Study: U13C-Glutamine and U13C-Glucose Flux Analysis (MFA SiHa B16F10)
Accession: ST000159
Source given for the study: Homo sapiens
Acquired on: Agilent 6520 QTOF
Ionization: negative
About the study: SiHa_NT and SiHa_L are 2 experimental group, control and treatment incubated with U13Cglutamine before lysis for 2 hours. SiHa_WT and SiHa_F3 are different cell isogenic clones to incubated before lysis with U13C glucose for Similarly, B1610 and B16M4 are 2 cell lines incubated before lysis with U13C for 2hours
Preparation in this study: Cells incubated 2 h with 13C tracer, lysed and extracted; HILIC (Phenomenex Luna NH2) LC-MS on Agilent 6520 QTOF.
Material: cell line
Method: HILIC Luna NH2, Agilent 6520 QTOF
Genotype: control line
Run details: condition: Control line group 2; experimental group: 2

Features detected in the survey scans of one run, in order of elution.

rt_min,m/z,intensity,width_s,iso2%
10.20,287.645,1.3e3,13,-
10.20,301.999,1.2e3,14,-
10.20,132.049,1.0e3,14,-
10.22,131.045,1.8e3,16,-
10.23,309.112,1.7e3,22,-
10.23,275.105,1.6e3,48,-
10.25,156.005,2.8e3,17,-
10.27,347.096,1.1e3,14,-
10.28,157.122,1.6e3,69,-
10.30,212.020,1.0e3,18,-
10.32,635.213,1.2e3,22,-
10.32,174.063,1.1e3,11,-
10.32,392.077,1.1e3,10,-
10.33,176.982,2.0e3,23,-
10.33,331.111,1.7e3,30,-
10.33,365.154,1.0e3,12,-
10.35,193.056,2.1e3,5,-
10.37,137.035,1.4e3,40,-
10.38,177.040,2.0e3,60,-
10.40,347.091,1.0e3,29,-
10.40,635.207,9.8e2,46,-
10.42,304.062,1.5e3,30,-
10.42,275.108,1.4e3,6,-
10.42,442.134,1.2e3,29,-
10.42,404.131,1.1e3,7,-
10.42,842.591,1.0e3,57,-
10.43,285.099,3.6e3,149,-
10.43,74.026,3.4e3,20,-
10.43,211.076,1.3e3,6,-
10.43,794.566,9.5e2,44,-
10.45,233.045,1.4e3,38,-
10.47,280.134,2.1e3,21,-
10.47,215.048,2.0e3,15,-
10.47,391.104,1.2e3,17,-
10.47,318.144,1.1e3,7,-
10.48,116.035,2.6e3,19,-
10.48,816.574,1.5e3,71,-
10.50,217.059,3.5e3,22,-
10.50,272.116,2.0e3,21,-
10.50,140.013,1.5e3,24,-
10.50,336.898,1.4e3,41,-
10.52,208.070,1.8e3,91,-
10.52,192.027,1.2e3,33,-
10.53,275.104,1.5e3,5,-
10.55,367.243,9.8e2,44,-
10.57,215.044,1.7e3,7,-
10.57,143.107,1.1e3,97,-
10.57,306.069,1.0e3,30,-
10.58,171.137,1.0e3,36,-
10.60,249.034,3.2e3,70,-
10.60,195.043,2.5e3,39,-
10.60,336.895,1.2e3,10,-
10.60,320.009,1.0e3,20,-
10.63,818.588,1.2e3,112,-
10.63,203.070,1.1e3,10,-
10.63,391.111,1.0e3,35,-
10.65,331.267,1.5e3,74,-
10.67,389.307,1.2e3,49,-
10.67,221.052,1.2e3,13,-
10.68,443.131,1.6e3,11,-
10.68,288.069,1.2e3,42,-
10.68,211.072,1.1e3,4,-
10.68,235.181,1.1e3,63,-
10.68,406.160,9.7e2,26,-
10.70,248.043,9.6e2,11,-
10.72,248.046,1.1e3,14,-
10.72,389.116,1.0e3,8,-
10.73,465.172,1.2e3,12,-
10.73,318.147,1.1e3,18,-
10.73,186.973,1.1e3,63,-
10.73,392.290,1.1e3,128,-
10.75,274.126,3.2e3,18,-
10.75,286.912,2.0e3,23,-
10.75,275.107,1.6e3,27,-
10.75,174.061,1.5e3,39,-
10.75,192.067,1.3e3,27,-
10.77,215.033,1.3e3,21,-
10.78,176.981,2.2e3,13,-
10.78,261.057,1.2e3,38,-
10.78,285.047,1.1e3,19,-
10.78,449.290,9.6e2,19,-
10.82,336.899,1.5e3,37,-
10.82,196.071,1.4e3,20,-
10.82,213.012,1.1e3,19,-
10.83,211.001,2.4e3,22,-
10.83,210.928,2.2e3,53,-
10.83,443.136,1.2e3,11,-
10.83,442.142,1.1e3,7,-
10.88,417.075,2.8e3,8,-
10.88,442.136,1.2e3,22,-
10.88,361.188,1.1e3,48,-
10.90,326.030,2.2e3,4,-
10.90,304.060,1.6e3,31,-
10.90,253.021,1.3e3,47,-
10.90,239.005,1.2e3,21,-
10.90,238.077,1.1e3,8,-
10.93,334.140,1.1e3,77,-
10.95,288.065,1.1e3,11,-
10.95,327.024,1.1e3,23,-
10.97,443.131,1.2e3,19,-
